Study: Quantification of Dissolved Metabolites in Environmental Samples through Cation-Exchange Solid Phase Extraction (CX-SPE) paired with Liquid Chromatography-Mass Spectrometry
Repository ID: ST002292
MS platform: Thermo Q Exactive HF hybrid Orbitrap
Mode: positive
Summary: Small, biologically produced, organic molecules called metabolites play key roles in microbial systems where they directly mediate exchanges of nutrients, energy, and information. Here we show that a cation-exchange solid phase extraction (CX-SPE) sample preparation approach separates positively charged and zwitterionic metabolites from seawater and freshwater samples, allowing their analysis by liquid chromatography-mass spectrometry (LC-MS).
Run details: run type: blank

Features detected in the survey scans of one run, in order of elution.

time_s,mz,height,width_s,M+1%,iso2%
572,554.733,2.0e4,25,-,-
572,416.215,2.0e4,13,-,-
572,154.086,1.9e4,42,-,-
572,97.051,1.8e4,6,-,-
572,108.045,1.7e4,12,-,-
572,108.081,1.6e4,29,-,-
572,139.098,1.6e4,13,-,-
572,379.172,1.6e4,13,-,-
573,539.227,7.0e4,116,-,-
573,550.709,3.9e4,41,-,-
573,401.248,2.4e4,39,-,-
573,101.079,1.8e4,13,-,-
573,438.179,1.6e4,7,-,-
573,85.051,1.5e4,7,-,-
574,532.721,2.8e4,47,-,-
574,170.118,1.9e4,49,-,-
574,485.135,1.9e4,12,-,-
574,110.080,1.6e4,8,-,-
574,496.221,1.5e4,24,-,-
575,106.053,5.2e4,27,-,-
576,153.066,2.0e4,9,-,-
576,335.158,2.0e4,51,-,-
576,229.199,1.9e4,13,-,-
576,167.045,1.8e4,8,-,-
577,193.095,6.3e4,178,-,-
577,448.164,2.8e4,46,-,-
577,149.060,1.8e4,24,-,-
577,173.071,1.8e4,17,-,-
577,298.176,1.8e4,20,-,-
577,150.091,1.7e4,19,-,-
578,105.045,9.0e4,211,-,-
578,352.047,3.8e4,137,-,-
578,370.963,3.2e4,29,-,-
578,113.046,2.0e4,16,-,-
578,389.600,2.0e4,8,-,-
578,184.170,1.8e4,46,-,-
578,490.710,1.8e4,12,-,-
578,169.097,1.6e4,29,-,-
579,196.061,3.6e4,10,-,-
579,358.162,2.5e4,109,-,-
579,193.002,2.3e4,60,-,-
579,123.081,1.9e4,28,-,-
579,186.222,1.9e4,42,-,-
579,131.163,1.8e4,41,-,-
579,411.261,1.8e4,16,-,-
580,115.050,4.4e4,12,-,-
580,475.143,4.2e4,61,-,-
580,180.102,2.9e4,19,-,-
580,540.231,2.8e4,31,-,-
580,131.126,2.4e4,57,-,-
580,155.081,1.4e4,8,-,-
582,242.223,3.2e4,39,-,-
582,170.027,2.0e4,43,-,-
582,515.988,1.8e4,38,-,-
583,182.045,3.8e4,11,-,-
583,532.439,2.0e4,21,-,-
583,227.258,1.9e4,30,-,-
583,150.112,1.9e4,38,-,-
583,147.055,1.8e4,12,-,-
583,228.007,1.6e4,9,-,-
583,67.030,1.5e4,19,-,-
584,256.059,7.1e4,125,-,-
584,375.081,2.8e4,8,-,-
584,251.223,2.2e4,9,-,-
584,120.081,1.6e4,6,-,-
584,434.039,1.5e4,24,-,-
584,68.050,1.5e4,7,-,-
584,165.066,3.5e4,12,-,-
584,452.321,1.8e4,11,-,-
585,315.301,2.1e4,28,-,-
585,148.112,1.8e4,9,-,-
586,149.060,1.8e4,10,-,-
586,173.071,1.7e4,7,-,-
587,245.113,2.1e4,7,-,-
587,226.108,1.7e4,22,-,-
587,167.093,1.6e4,16,-,-
587,185.129,1.5e4,7,-,-
588,467.147,7.1e4,58,-,-
588,216.066,2.5e4,34,-,-
588,61.042,1.7e4,20,-,-
588,230.150,1.6e4,12,-,-
588,96.058,1.5e4,13,-,-
589,106.053,4.9e4,7,-,-
589,474.646,2.7e4,14,-,-
589,244.118,2.0e4,35,-,-
589,220.133,1.9e4,6,-,-
590,406.203,3.1e4,117,-,-
590,361.603,2.1e4,30,-,-
590,229.072,1.6e4,9,-,-
590,485.135,1.6e4,8,-,-
590,413.266,1.6e4,8,-,-
590,398.000,1.6e4,7,-,-
590,84.081,1.4e4,26,-,-
591,93.034,2.1e4,52,-,-
591,113.060,2.1e4,47,-,-
591,109.102,1.8e4,60,-,-
591,175.098,1.6e4,17,-,-
592,180.109,1.7e4,18,-,-
592,272.152,1.7e4,19,-,-
592,168.077,1.6e4,7,-,-
593,154.050,4.8e4,9,-,-
593,379.591,2.5e4,38,-,-
593,210.113,2.0e4,33,-,-
593,159.031,1.5e4,11,-,-
594,97.065,1.7e4,23,-,-
594,84.045,1.6e4,10,-,-
594,315.157,1.5e4,10,-,-
595,579.688,2.1e4,8,-,-
595,227.175,1.9e4,50,-,-
596,89.035,1.1e5,10,-,-
596,316.188,2.6e4,184,-,-
596,456.156,2.5e4,38,-,-
596,561.209,1.9e4,32,-,-
596,380.173,1.9e4,19,-,-
596,452.322,1.8e4,13,-,-
596,615.261,1.8e4,18,-,-
596,111.017,1.8e4,5,-,-
596,226.211,1.7e4,16,-,-
596,198.149,1.6e4,32,-,-
597,412.390,8.2e4,4,-,-
597,314.017,4.4e4,109,-,-
597,369.102,3.4e4,9,-,-
597,302.305,2.5e4,54,-,-
597,399.347,2.3e4,61,-,-
597,550.709,1.9e4,16,-,-
597,340.041,1.8e4,16,-,-
597,91.042,1.8e4,34,-,-
597,167.154,1.6e4,22,-,-
597,196.060,1.6e4,6,-,-
597,416.373,1.6e4,13,-,-
598,563.079,1.9e4,24,-,-
598,229.199,1.7e4,17,-,-
598,298.176,1.6e4,15,-,-
599,106.053,4.8e4,7,-,-
599,187.144,4.1e4,28,-,-
599,157.170,2.6e4,76,-,-
599,678.996,2.4e4,28,-,-
599,130.061,2.2e4,20,-,-
599,506.039,2.0e4,21,-,-
599,411.260,1.7e4,9,-,-
599,103.956,1.6e4,36,-,-
599,129.139,1.6e4,13,-,-
599,212.164,1.5e4,8,-,-
600,421.173,1.9e4,22,-,-
600,335.978,1.6e4,7,-,-
600,489.128,1.4e4,9,-,-
600,174.112,1.4e4,23,-,-
600,160.133,2.5e4,9,-,-
600,180.102,1.8e4,13,-,-
600,316.015,1.8e4,23,-,-
600,108.081,1.5e4,12,-,-
601,430.023,2.6e4,169,-,-
601,336.326,2.6e4,94,-,-
601,123.081,2.0e4,20,-,-
601,88.022,2.0e4,11,-,-
601,159.031,1.8e4,13,-,-
602,162.113,3.4e4,15,-,-
602,371.092,1.5e4,8,-,-
604,150.112,2.1e4,32,-,-
604,82.053,1.6e4,35,-,-
605,275.991,7.5e4,9,-,-
605,107.049,5.0e4,48,-,-
605,128.057,3.4e4,11,-,-
605,397.398,1.9e4,12,-,-
606,106.053,4.8e4,6,-,-
606,487.079,4.4e4,9,-,-
606,348.134,3.1e4,9,-,-
607,300.885,1.8e4,30,-,-
607,466.122,1.4e4,8,-,-
608,195.113,1.5e4,6,-,-
609,106.053,4.5e4,9,-,-
609,275.277,1.5e4,9,-,-
610,149.060,1.6e4,6,-,-
610,261.121,1.6e4,13,-,-
612,141.066,1.3e5,4,-,-
612,141.113,1.3e5,4,-,-
612,96.056,1.2e5,4,-,-
612,123.055,1.2e5,4,-,-
612,153.102,1.2e5,6,-,-
612,125.090,1.1e5,5,-,-
612,108.056,1.1e5,6,-,-
612,139.123,1.1e5,4,-,-
612,195.088,1.1e5,4,-,-
612,176.093,1.0e5,4,-,-
612,232.119,1.0e5,4,-,-
612,204.125,9.8e4,4,-,-
612,161.092,9.7e4,5,-,-
612,86.072,9.7e4,3,-,-
612,162.103,9.2e4,4,-,-
612,134.071,9.1e4,4,-,-
612,239.150,8.9e4,7,-,-
612,169.097,8.9e4,4,-,-
612,121.076,8.8e4,6,-,-
612,137.071,8.3e4,5,-,-
612,137.107,8.2e4,4,-,-
612,189.114,8.0e4,4,-,-
612,174.087,7.5e4,6,-,-
612,175.108,7.5e4,4,-,-
612,194.129,7.0e4,5,-,-
612,230.140,6.8e4,4,-,-
